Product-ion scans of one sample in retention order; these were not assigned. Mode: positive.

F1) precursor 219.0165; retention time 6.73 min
61.0109 3
116.9663 3
130.9821 7
144.9977 28
159.0134 100
173.0291 3
176.9699 2
205.0012 3
219.0168 11

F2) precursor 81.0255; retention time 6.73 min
63.0066 37
64.0145 9
64.9859 4
65.9937 100

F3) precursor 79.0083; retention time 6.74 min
61.0108 34
62.0187 8
62.9901 4
63.9979 100

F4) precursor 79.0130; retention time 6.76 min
61.0108 34
62.0187 8
62.9901 4
63.9979 100

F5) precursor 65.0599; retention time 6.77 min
50.5876 100
54.6615 83
59.8683 99
63.4219 89

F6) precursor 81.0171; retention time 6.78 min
63.0066 22
64.0145 5
64.9859 2
65.9937 60
81.0171 100

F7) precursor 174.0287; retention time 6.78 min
116.9663 17
117.9662 5
130.9820 10
131.9535 9
131.9817 9
132.0809 8
144.9976 3
145.9969 9
157.9969 5
159.0134 15
159.9849 13
160.0135 100
174.0285 3

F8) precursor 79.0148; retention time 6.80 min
61.0108 34
62.0187 8
62.9901 4
63.9979 100

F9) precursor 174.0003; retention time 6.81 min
80.9452 2
116.9664 19
117.9663 6
130.9821 10
131.9535 10
131.9816 7
132.0810 6
144.9976 3
145.9971 9
157.9982 4
159.0134 17
159.9849 15
160.0136 100

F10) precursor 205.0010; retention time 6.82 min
61.0109 16
116.9663 7
130.9820 40
144.9977 64
159.0133 4
162.9541 4
176.9698 14
190.9854 100
205.0011 20

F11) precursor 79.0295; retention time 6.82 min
61.0108 34
62.0187 9
62.9901 4
63.9979 100

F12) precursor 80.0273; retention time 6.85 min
53.0388 2
62.0103 8
62.0142 23
63.0181 2
63.0220 5
63.9979 37
64.9974 24
65.0012 30
80.0247 100

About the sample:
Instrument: Q Exactive HF
Method: LC-HRMS Q Exactive HF, positive mode
Setting: river, Luxembourg monitoring
Extract: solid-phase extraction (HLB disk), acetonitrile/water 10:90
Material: river surface water
Title: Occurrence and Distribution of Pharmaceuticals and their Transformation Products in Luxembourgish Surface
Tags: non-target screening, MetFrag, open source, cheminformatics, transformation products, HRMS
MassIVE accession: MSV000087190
